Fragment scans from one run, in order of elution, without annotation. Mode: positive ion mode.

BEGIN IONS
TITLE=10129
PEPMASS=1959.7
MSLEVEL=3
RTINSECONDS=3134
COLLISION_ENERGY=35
1956.9 29
1956.3 40
1955.6 100
1954.0 20
1951.1 52
1949.3 16
1946.4 14
1943.8 16
1940.9 10
1936.3 14
1935.5 12
1932.5 29
1926.0 76
1922.2 19
1914.9 11
1913.3 44
1906.7 32
1905.8 24
1903.0 10
1896.3 20
1890.0 88
1882.1 10
1878.8 17
1876.4 20
1871.5 12
1839.3 30
1735.2 12
1712.4 13
END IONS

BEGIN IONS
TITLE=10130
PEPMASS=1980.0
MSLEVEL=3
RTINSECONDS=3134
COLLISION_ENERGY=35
1972.1 6
1970.4 28
1969.0 4
1964.2 6
1960.0 15
1957.2 5
1954.6 21
1946.0 7
1943.7 7
1941.7 6
1941.0 100
1935.9 6
1935.1 11
1929.7 18
1927.4 4
1854.5 8
END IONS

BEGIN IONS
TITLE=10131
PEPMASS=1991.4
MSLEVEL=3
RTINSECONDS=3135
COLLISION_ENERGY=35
1989.7 24
1986.6 32
1985.4 8
1984.0 6
1982.4 100
1980.9 21
1978.6 12
1977.3 45
1973.3 10
1971.2 67
1967.6 41
1965.0 13
1963.9 8
1958.4 67
1954.8 10
1948.6 9
1946.7 48
1944.8 5
1942.6 20
1940.3 7
1939.5 6
1935.0 14
1932.5 51
1928.8 13
1914.7 8
1913.6 43
1895.2 23
1753.1 9
END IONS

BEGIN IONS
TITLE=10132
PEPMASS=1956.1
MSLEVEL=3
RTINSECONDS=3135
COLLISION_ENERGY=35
1956.0 15
1954.2 57
1953.2 18
1951.3 14
1943.0 33
1941.4 79
1936.3 9
1934.4 68
1932.0 67
1929.3 81
1924.8 41
1922.5 9
1920.6 8
1917.9 38
1912.4 100
1906.5 28
1903.0 24
1901.8 36
1885.8 9
1881.7 8
1877.3 9
1874.5 16
1873.2 15
1869.5 15
1863.0 8
1851.3 11
1842.2 69
1683.7 8
END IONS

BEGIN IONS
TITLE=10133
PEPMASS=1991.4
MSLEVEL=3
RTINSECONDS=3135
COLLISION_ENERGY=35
1991.2 12
1988.6 12
1988.0 16
1986.8 42
1983.4 7
1982.6 10
1981.1 7
1978.6 12
1974.7 12
1971.9 33
1969.6 5
1968.5 24
1967.8 7
1963.1 9
1959.5 5
1949.6 6
1947.3 5
1946.5 5
1944.5 22
1942.3 15
1939.2 38
1929.0 16
1907.8 8
1905.5 8
1898.8 100
1885.2 19
1847.3 19
1842.3 5
END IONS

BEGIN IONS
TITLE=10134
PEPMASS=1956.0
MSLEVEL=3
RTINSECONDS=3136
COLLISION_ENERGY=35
1953.8 12
1952.4 68
1951.1 6
1948.5 10
1946.4 6
1943.2 10
1942.1 5
1940.8 70
1939.4 32
1938.7 7
1937.9 57
1934.1 15
1932.7 15
1931.5 9
1930.2 31
1924.9 12
1914.3 6
1909.2 42
1908.5 6
1895.8 10
1881.8 100
1878.7 16
1869.2 44
1862.2 5
1851.2 8
1848.1 8
1847.4 8
END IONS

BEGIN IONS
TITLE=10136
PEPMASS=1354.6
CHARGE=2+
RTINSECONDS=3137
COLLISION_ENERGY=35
1999.9 6
1997.8 100
1997.0 4
1995.8 7
1995.1 22
1992.2 10
1990.2 6
1987.7 33
1985.3 7
1974.8 7
1972.4 66
1971.2 8
1963.4 7
1958.0 11
1955.2 15
1931.5 12
1914.0 6
1885.5 6
1867.6 6
END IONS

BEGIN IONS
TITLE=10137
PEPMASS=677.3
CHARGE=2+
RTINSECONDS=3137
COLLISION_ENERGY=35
1205.0 16
1151.3 86
1107.0 26
1014.4 26
976.1 40
815.8 69
801.9 24
800.7 78
766.5 18
715.2 22
689.2 93
644.2 24
643.1 53
633.7 22
602.9 18
589.1 59
587.5 100
563.6 39
540.0 49
515.5 33
512.3 21
468.9 33
430.4 17
376.1 61
372.1 18
305.7 30
258.2 18
208.0 40
END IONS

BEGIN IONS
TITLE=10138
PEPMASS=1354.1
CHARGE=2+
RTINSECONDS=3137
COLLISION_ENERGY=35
1999.7 15
1996.6 47
1995.1 10
1993.3 7
1991.1 18
1984.5 100
1979.5 29
1978.4 6
1977.1 7
1975.1 6
1973.1 10
1971.3 7
1967.8 15
1967.1 7
1956.9 6
1955.5 54
1954.2 7
1952.5 37
1949.0 34
1942.4 9
1935.8 6
1933.9 11
1932.2 6
1904.8 6
1878.6 6
1868.4 11
1849.4 7
1839.3 8
END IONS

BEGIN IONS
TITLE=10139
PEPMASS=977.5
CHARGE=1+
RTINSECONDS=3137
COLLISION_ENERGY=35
967.8 27
960.6 16
959.9 38
958.6 21
950.9 100
941.4 23
933.4 22
919.8 24
876.9 63
867.0 43
801.2 25
796.9 30
688.8 19
676.3 13
616.5 27
458.7 38
439.5 19
417.8 35
380.8 5
351.3 36
END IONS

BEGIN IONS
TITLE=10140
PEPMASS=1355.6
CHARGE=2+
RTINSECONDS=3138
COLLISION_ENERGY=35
1998.5 7
1996.8 100
1993.0 70
1989.9 8
1988.4 6
1987.0 23
1980.1 18
1973.5 12
1971.3 9
1969.4 13
1967.9 5
1966.3 13
1965.6 6
1962.5 20
1959.6 39
1943.4 14
1939.5 12
1936.1 7
1920.0 7
1917.4 7
1883.8 5
1843.4 11
END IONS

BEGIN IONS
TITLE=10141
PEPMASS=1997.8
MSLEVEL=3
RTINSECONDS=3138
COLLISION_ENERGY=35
1997.8 10
1996.1 33
1994.9 51
1993.7 15
1990.9 7
1989.2 64
1988.3 22
1984.8 13
1981.4 29
1977.9 8
1977.0 15
1969.5 20
1968.9 31
1967.3 8
1961.3 8
1958.4 11
1953.4 62
1950.4 20
1947.4 10
1944.8 23
1939.5 100
1925.8 9
1921.3 9
1919.0 9
1907.9 15
1895.3 9
1880.2 9
1849.7 12
END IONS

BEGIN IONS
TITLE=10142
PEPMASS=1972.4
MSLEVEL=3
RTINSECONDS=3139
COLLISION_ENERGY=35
1969.7 13
1967.4 13
1966.6 49
1963.0 15
1961.1 18
1960.1 13
1959.1 38
1957.1 44
1956.5 26
1951.9 100
1949.2 63
1948.0 28
1946.2 60
1942.9 52
1940.6 16
1930.6 21
1923.3 87
1922.3 14
1920.2 24
1886.6 59
1883.1 22
1879.0 37
1876.4 10
1860.5 25
1845.8 13
1818.9 13
1802.9 22
1744.6 9
END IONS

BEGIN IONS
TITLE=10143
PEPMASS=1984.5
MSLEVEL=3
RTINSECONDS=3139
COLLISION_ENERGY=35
1984.8 18
1982.4 40
1981.1 27
1979.6 96
1977.6 28
1977.0 46
1974.3 27
1972.1 18
1969.4 34
1967.7 75
1966.2 100
1964.9 83
1963.0 20
1957.5 22
1956.6 62
1953.7 43
1950.4 18
1945.3 65
1942.1 83
1941.3 83
1937.1 16
1923.3 20
1905.1 22
1900.2 41
1892.7 33
1888.3 75
1874.8 19
1758.1 16
END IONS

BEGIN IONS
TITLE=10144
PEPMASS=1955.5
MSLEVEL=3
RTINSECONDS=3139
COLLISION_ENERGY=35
1953.4 9
1943.9 100
1938.9 8
1930.4 7
1904.2 7
1894.6 5
END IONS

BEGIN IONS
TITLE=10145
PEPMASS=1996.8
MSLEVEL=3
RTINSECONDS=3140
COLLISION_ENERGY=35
1996.8 10
1994.8 53
1992.8 24
1991.3 7
1990.5 20
1988.3 12
1987.5 9
1981.8 32
1978.2 6
1976.3 76
1975.1 41
1972.6 11
1971.6 13
1968.2 10
1967.0 10
1965.1 18
1963.8 7
1962.9 8
1950.3 5
1949.6 11
1948.8 24
1945.4 100
1942.9 31
1936.0 13
1934.0 7
1926.3 5
1894.2 8
1887.5 13
END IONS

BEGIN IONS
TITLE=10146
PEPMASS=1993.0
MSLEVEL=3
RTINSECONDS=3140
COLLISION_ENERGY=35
1990.6 6
1990.0 8
1985.2 8
1984.2 100
1983.1 7
1982.1 7
1977.8 17
1976.2 7
1971.9 7
1969.3 15
1962.1 6
1958.5 12
1950.8 6
1934.3 4
1924.8 13
1915.2 7
1906.8 7
1902.8 11
1899.3 10
1885.7 17
1827.4 5
END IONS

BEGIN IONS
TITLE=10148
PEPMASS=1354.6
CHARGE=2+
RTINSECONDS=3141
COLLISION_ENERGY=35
1999.5 15
1998.9 35
1998.0 30
1997.3 8
1995.9 9
1995.2 83
1987.3 10
1986.3 57
1983.3 14
1975.1 11
1973.6 8
1961.2 13
1959.6 27
1958.6 48
1957.2 100
1948.6 7
1940.6 8
1937.0 9
1932.5 35
1923.3 19
1904.1 8
1888.2 21
1869.0 9
1864.0 14
1814.7 10
1674.2 7
1561.9 12
1310.4 8
END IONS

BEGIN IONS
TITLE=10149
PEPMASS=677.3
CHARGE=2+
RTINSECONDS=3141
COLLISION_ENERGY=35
1192.5 13
1055.5 80
1029.2 16
976.1 19
928.6 13
902.3 13
887.7 15
876.9 29
845.3 33
820.6 54
815.7 100
797.4 35
788.8 15
722.1 18
666.5 36
565.2 57
546.5 18
540.3 40
527.5 24
519.5 20
515.4 22
497.6 46
432.2 14
428.2 23
427.4 30
376.2 14
351.6 10
194.9 12
END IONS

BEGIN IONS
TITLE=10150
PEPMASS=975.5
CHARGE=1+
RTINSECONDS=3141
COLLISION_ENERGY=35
959.3 15
951.8 7
949.9 46
940.0 92
933.9 62
928.7 57
924.8 9
913.7 10
907.4 100
902.2 55
887.6 20
884.7 5
878.8 15
862.1 16
849.4 9
844.4 20
822.7 21
767.5 19
712.3 52
680.8 22
639.7 13
634.2 32
623.1 15
616.5 16
520.0 35
491.3 9
455.2 6
440.4 10
END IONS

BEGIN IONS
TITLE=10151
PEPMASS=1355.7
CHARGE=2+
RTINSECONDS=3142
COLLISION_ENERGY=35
1998.9 27
1996.5 19
1991.1 10
1989.2 87
1988.1 100
1982.6 32
1982.0 9
1976.1 24
1973.4 21
1970.5 12
1967.8 17
1965.5 44
1962.3 9
1956.0 34
1953.1 11
1952.2 6
1945.7 92
1941.4 12
1940.6 20
1936.6 8
1922.7 20
1911.1 14
1903.1 8
1900.5 38
1884.4 31
1856.9 17
1793.2 10
1581.4 6
END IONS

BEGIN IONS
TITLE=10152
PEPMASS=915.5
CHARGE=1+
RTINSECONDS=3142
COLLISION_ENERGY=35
897.2 28
881.1 49
865.5 100
861.9 71
848.7 82
844.3 54
843.6 15
834.4 47
822.5 36
769.5 20
683.2 91
655.8 22
653.3 29
631.1 23
615.4 43
565.3 55
540.5 27
428.5 10
361.8 58
284.4 8
279.8 21
END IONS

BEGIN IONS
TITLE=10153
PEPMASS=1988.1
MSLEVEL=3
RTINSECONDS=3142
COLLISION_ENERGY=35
1988.0 26
1985.2 9
1978.8 27
1976.3 9
1974.0 6
1972.9 19
1967.9 8
1963.8 56
1962.8 5
1962.0 100
1959.7 6
1956.4 4
1954.2 22
1950.5 5
1949.6 7
1944.5 30
1942.8 21
1941.4 15
1934.0 7
1931.1 22
1926.2 9
1924.2 4
1896.0 5
1847.5 4
1797.5 6
1786.5 17
END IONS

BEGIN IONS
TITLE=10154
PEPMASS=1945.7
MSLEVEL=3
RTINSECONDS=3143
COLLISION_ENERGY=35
1943.7 45
1942.8 5
1941.4 11
1939.8 40
1936.8 27
1934.1 6
1932.1 67
1930.7 12
1924.0 25
1923.0 87
1921.6 15
1918.8 9
1916.5 30
1911.9 5
1906.0 6
1902.1 6
1900.3 100
1893.4 11
1891.8 13
1889.0 42
1886.3 12
1882.8 66
1872.2 5
1871.3 5
1860.9 5
1826.5 10
1777.0 56
1675.2 6
END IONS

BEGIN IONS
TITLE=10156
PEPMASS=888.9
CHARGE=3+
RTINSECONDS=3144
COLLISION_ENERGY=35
1998.6 60
1997.9 11
1996.6 24
1994.7 20
1989.4 35
1987.5 12
1981.8 74
1975.9 17
1974.6 30
1973.3 15
1970.3 13
1967.5 15
1953.0 13
1952.1 12
1947.2 14
1934.4 57
1919.7 41
1911.7 18
1512.8 11
1217.8 20
1217.1 48
1151.9 14
1112.8 10
1112.0 32
1074.7 9
961.7 33
849.5 100
576.8 11
END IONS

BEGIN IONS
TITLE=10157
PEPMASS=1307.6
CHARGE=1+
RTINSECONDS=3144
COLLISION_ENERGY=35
1292.5 33
1207.2 56
1201.0 8
1195.2 95
1186.6 8
1161.5 100
1153.0 19
1147.8 34
1145.1 13
1100.9 7
1097.6 13
1086.7 34
1075.3 14
1047.9 11
1037.8 23
1036.4 15
984.0 21
925.7 33
909.8 25
898.4 18
886.5 5
711.8 16
678.2 14
597.7 7
517.8 16
476.5 9
END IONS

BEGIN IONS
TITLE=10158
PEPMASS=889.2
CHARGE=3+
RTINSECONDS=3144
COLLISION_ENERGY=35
1996.1 9
1985.2 12
1982.1 22
1968.8 13
1967.4 11
1963.6 8
1962.4 11
1960.6 19
1932.4 15
1925.0 9
1913.0 11
1908.1 11
1866.4 22
1842.4 14
1512.7 11
1218.3 12
1217.4 83
1151.9 9
1112.4 52
1094.8 8
961.7 28
849.7 100
811.8 9
783.5 22
757.0 13
742.4 8
730.8 8
547.9 10
END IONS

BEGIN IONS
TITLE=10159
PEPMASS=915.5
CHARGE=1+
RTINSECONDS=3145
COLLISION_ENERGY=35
878.6 60
860.4 20
847.9 48
824.4 33
820.3 37
751.5 100
677.5 35
631.4 18
397.3 12
END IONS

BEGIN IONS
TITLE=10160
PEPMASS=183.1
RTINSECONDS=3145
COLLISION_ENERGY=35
164.9 100
146.8 50
128.9 10
END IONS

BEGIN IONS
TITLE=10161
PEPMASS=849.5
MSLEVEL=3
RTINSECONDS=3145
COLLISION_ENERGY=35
811.9 76
802.6 29
801.1 100
785.3 49
781.3 49
741.8 46
719.7 40
672.5 18
670.2 56
475.4 39
455.3 44
324.3 45
END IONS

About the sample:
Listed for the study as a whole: food metagenome, blank sample
MS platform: LTQ-FT (Thermo Fisher Scientific)
Sample: organism: food metagenome; food: Pork hum
Dataset: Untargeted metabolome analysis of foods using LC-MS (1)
